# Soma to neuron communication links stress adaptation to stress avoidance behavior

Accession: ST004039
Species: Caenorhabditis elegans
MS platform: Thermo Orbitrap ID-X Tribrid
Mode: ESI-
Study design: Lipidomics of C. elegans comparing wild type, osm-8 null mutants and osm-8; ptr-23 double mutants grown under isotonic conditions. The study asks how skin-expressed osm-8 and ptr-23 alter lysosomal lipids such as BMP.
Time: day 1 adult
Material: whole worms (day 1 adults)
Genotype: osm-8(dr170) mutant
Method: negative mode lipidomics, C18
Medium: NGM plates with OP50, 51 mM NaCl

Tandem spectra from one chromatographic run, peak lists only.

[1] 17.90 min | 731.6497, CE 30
671.6307;100
497.2881;14
380.3722;15
318.9714;17
308.9483;14
283.2653;29
282.2514;24
281.2487;33

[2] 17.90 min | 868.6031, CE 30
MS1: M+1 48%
787.6089;9
786.6031;39
647.9910;3
536.3728;4
339.3272;30
327.7794;3
311.2973;11
296.2718;4
295.3020;4
295.2643;40
281.2496;5
268.2371;8
267.2330;100
140.0123;4
101.9110;2

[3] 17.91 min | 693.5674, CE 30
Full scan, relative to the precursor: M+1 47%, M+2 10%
236.5275;83
235.6037;69
160.2998;83
147.4756;65
100.9338;100
93.5911;63

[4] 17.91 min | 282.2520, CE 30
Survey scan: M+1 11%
282.2521;100
201.0267;16
153.1106;8
50.9653;7

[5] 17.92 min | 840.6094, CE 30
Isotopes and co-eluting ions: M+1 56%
759.6086;9
758.6066;66
709.2320;8
310.2817;10
309.2803;99
295.2645;25
281.2848;8
281.2486;100
241.3006;7
208.9929;7

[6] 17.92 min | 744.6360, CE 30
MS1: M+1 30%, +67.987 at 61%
671.6481;17
668.6158;36
357.1532;17
296.2640;18
295.2631;100
281.2518;35

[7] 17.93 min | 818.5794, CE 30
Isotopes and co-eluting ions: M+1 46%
264.2667;18
215.4882;20
148.9521;100
134.5526;18
88.3143;21

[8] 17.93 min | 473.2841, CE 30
473.2843;100
384.2375;8
87.0092;9
69.9792;8
59.0139;36

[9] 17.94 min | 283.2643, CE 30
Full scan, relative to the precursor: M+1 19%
283.2645;100
99.0449;1

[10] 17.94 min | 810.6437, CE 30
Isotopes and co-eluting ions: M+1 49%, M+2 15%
757.0884;15
668.6238;15
405.1340;14
141.0169;100

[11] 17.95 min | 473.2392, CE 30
351.7430;25
288.9733;27
264.8747;30
263.9152;29
145.9699;24
143.0126;27
115.9126;29
61.9879;25
59.0140;100

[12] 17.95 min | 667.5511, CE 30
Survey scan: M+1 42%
607.5851;92
438.3979;27
426.3951;60
383.3535;100
364.3621;38
302.8220;28
253.2175;27
241.2185;38
222.8289;23
100.9328;29

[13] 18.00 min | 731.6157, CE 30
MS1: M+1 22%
610.4344;32
283.2657;63
282.2521;43
281.2494;100
242.1366;42
217.9543;34

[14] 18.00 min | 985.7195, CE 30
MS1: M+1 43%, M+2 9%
873.9598;7
829.6744;50
205.1398;8
148.8426;8
141.0169;100

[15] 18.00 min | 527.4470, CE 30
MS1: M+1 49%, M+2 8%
527.4490;100
223.8028;5
121.0306;5
115.8584;5
108.9377;5
102.9604;5
61.9884;8
59.0137;7

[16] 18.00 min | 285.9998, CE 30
265.0407;16
161.8887;17
59.0139;100

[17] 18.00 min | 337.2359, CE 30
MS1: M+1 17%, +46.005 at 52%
286.7560;13
255.2340;100
255.2003;19
158.0742;11
78.9933;14
69.0053;14
65.0142;17
59.0138;18
56.0709;15

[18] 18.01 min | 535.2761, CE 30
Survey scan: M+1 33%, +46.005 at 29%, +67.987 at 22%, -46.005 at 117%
218.4417;64
114.7156;66
59.0141;100

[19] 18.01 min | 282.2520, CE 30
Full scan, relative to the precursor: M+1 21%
282.2524;100
270.0215;6
246.7833;6
224.1935;6
213.8183;7
201.0275;10
105.9500;6
96.9757;5
59.0363;6

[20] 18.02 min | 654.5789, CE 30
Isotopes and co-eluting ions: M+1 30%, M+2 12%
233.9749;100
127.3923;87
106.1908;86
92.0307;95
87.9092;77
84.6185;82
82.7224;75
81.6765;99
79.8308;85

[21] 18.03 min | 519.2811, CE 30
437.4370;74
198.1624;57
158.9754;60
142.1745;52
112.9859;56
99.0454;53
97.0665;51
74.0746;51
61.9886;55
59.0137;100

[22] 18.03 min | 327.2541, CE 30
327.2565;100
113.0617;33
73.8945;24
59.0138;64

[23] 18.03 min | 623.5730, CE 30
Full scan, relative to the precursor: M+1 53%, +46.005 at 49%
563.5511;100
384.0373;49
156.8659;63
127.0479;48
101.8788;50

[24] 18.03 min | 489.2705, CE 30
425.6566;64
231.0100;70
182.0276;68
122.0677;62
87.0089;100
59.0138;74
57.0346;79

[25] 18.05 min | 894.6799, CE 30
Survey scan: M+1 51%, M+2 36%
858.7096;100
813.8739;66
577.1544;55
466.4312;81
149.0528;53

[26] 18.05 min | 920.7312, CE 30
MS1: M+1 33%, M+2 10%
264.6219;96
209.8917;100

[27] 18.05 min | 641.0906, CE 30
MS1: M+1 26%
197.0105;91
167.1689;84
100.9333;100
67.9008;83

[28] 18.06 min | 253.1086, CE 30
209.1553;100
83.8406;21
58.9821;20

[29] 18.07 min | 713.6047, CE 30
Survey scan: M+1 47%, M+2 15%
653.6221;100
652.6193;35
273.4482;15
233.2932;12

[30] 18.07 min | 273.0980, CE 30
273.0999;73
213.0777;98
143.0721;38
87.0087;71
73.0292;35
59.0138;100
